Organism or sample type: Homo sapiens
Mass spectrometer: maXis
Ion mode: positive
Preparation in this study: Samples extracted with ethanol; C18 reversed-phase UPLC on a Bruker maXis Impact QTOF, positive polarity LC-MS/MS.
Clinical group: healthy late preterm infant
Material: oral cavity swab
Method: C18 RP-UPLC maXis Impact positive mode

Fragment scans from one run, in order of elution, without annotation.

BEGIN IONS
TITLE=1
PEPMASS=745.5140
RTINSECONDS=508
745.513 100
184.075 8
310.286 4
309.282 3
743.508 3
311.286 1
742.551 1
337.110 1
743.408 1
742.512 1
END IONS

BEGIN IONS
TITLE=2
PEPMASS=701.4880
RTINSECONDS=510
701.488 100
184.076 82
699.482 3
185.080 3
310.285 2
365.137 2
125.000 1
309.281 1
186.077 1
311.293 1
END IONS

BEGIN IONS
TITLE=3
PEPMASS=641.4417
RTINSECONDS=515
641.442 100
117.092 5
639.442 4
337.103 3
325.200 2
621.415 2
505.344 2
305.156 2
175.135 2
638.419 2
END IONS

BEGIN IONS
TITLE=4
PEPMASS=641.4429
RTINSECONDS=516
641.442 100
117.094 3
305.159 3
175.135 2
639.449 2
337.111 2
621.426 2
638.429 2
447.297 2
297.282 2
END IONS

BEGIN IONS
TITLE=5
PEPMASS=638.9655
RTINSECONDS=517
117.092 100
175.136 78
447.297 66
505.343 66
563.381 64
389.256 63
186.127 63
157.124 52
233.179 51
621.423 50
END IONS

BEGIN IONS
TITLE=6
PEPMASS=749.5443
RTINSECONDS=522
749.547 100
184.076 42
747.487 13
746.530 11
133.088 9
746.470 6
138.055 5
71.089 4
204.085 3
638.620 3
END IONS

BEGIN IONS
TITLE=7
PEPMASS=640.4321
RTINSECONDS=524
640.434 100
305.159 10
637.509 7
337.102 6
637.345 6
638.443 5
115.077 5
637.445 5
638.374 5
353.188 4
END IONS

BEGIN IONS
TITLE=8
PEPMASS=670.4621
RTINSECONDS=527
670.464 100
667.519 8
668.527 4
667.386 3
505.338 2
99.082 2
175.137 2
667.451 2
117.094 2
447.300 2
END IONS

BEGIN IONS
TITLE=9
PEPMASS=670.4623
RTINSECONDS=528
670.463 100
667.514 5
389.253 3
117.093 3
175.134 3
668.516 3
667.465 3
447.302 3
505.334 2
157.106 2
END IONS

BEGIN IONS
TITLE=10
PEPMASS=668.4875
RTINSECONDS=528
175.135 100
117.093 91
447.297 85
665.497 83
233.179 82
186.125 79
505.335 78
666.507 65
665.430 57
389.250 52
END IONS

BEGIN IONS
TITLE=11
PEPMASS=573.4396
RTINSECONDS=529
573.439 100
337.105 18
261.113 8
365.140 8
571.413 6
262.114 2
END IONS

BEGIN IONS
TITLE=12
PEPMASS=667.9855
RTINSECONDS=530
117.093 100
665.497 77
447.302 72
175.135 72
389.252 66
621.424 63
505.338 57
233.178 54
157.105 46
186.126 42
END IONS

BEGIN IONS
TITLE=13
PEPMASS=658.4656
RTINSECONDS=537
115.077 100
655.437 67
655.944 53
305.162 38
387.234 32
445.281 27
311.186 27
447.300 21
503.323 20
383.212 19
END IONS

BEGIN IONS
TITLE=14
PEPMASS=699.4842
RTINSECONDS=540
699.483 100
184.075 49
175.134 5
117.093 4
447.297 3
233.174 2
563.381 2
696.467 2
389.261 2
697.472 2
END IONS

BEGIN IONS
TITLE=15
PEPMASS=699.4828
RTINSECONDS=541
699.483 100
184.075 32
117.093 5
447.298 4
505.337 3
389.256 2
697.463 2
175.135 2
233.176 2
186.126 2
END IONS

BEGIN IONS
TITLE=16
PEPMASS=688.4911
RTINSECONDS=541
686.460 100
175.135 77
686.963 75
117.093 74
447.298 67
389.255 54
563.382 42
505.338 42
233.176 39
621.423 32
END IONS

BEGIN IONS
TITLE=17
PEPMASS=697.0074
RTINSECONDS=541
117.092 100
175.134 88
447.296 57
505.339 47
563.379 45
389.252 45
186.126 44
233.178 42
679.462 36
157.123 30
END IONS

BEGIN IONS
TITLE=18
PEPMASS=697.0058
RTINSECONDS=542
117.093 100
447.296 64
389.255 56
505.340 55
233.174 46
175.135 40
679.465 35
693.464 31
186.125 31
563.386 30
END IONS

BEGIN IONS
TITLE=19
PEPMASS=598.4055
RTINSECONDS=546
598.403 100
89.063 6
133.086 5
595.402 5
144.077 4
166.089 3
END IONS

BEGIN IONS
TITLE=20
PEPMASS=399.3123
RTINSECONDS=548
399.313 100
115.965 11
133.977 11
159.118 10
184.075 9
118.971 8
176.970 5
END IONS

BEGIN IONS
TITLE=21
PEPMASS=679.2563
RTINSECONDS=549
365.138 100
337.107 49
366.142 23
338.112 8
677.459 4
367.144 3
264.268 2
339.118 1
243.103 1
END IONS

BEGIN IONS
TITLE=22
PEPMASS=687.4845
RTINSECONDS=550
684.460 100
684.963 53
115.077 32
685.462 32
445.283 8
184.077 7
561.363 7
685.965 7
387.240 6
329.193 6
END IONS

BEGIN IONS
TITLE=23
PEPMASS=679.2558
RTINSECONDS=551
365.139 100
337.106 50
366.143 22
338.109 8
367.146 3
677.454 3
365.064 1
138.056 1
264.268 1
676.445 1
END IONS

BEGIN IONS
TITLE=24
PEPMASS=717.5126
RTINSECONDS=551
184.075 100
175.136 16
715.534 12
117.092 12
389.256 11
563.386 11
505.336 11
447.293 9
621.421 9
679.464 6
END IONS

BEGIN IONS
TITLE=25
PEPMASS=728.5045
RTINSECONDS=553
728.504 100
184.075 50
725.838 7
725.503 6
505.340 4
726.177 4
447.297 4
389.254 3
724.977 3
117.093 3
END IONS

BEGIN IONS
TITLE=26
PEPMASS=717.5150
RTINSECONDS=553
184.075 100
447.298 35
117.092 35
175.134 28
389.252 24
563.381 22
505.339 22
233.177 22
157.123 14
679.466 13
END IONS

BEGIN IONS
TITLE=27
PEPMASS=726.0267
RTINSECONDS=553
184.075 100
724.472 49
447.297 38
175.133 36
505.339 36
117.093 35
233.180 33
563.380 31
389.252 30
679.459 26
END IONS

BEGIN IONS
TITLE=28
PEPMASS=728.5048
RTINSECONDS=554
728.504 100
184.075 44
725.841 4
505.340 4
725.507 4
389.255 3
117.093 3
447.299 3
726.175 3
621.423 3
END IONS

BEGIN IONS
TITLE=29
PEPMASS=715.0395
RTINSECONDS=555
117.093 100
184.076 78
447.297 73
505.337 65
175.135 63
563.381 55
389.255 52
621.423 44
233.177 39
679.463 37
END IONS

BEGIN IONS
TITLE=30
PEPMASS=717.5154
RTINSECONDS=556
184.075 100
117.093 61
447.296 57
175.134 57
505.338 53
389.255 48
563.381 38
621.420 34
679.466 31
115.077 28
END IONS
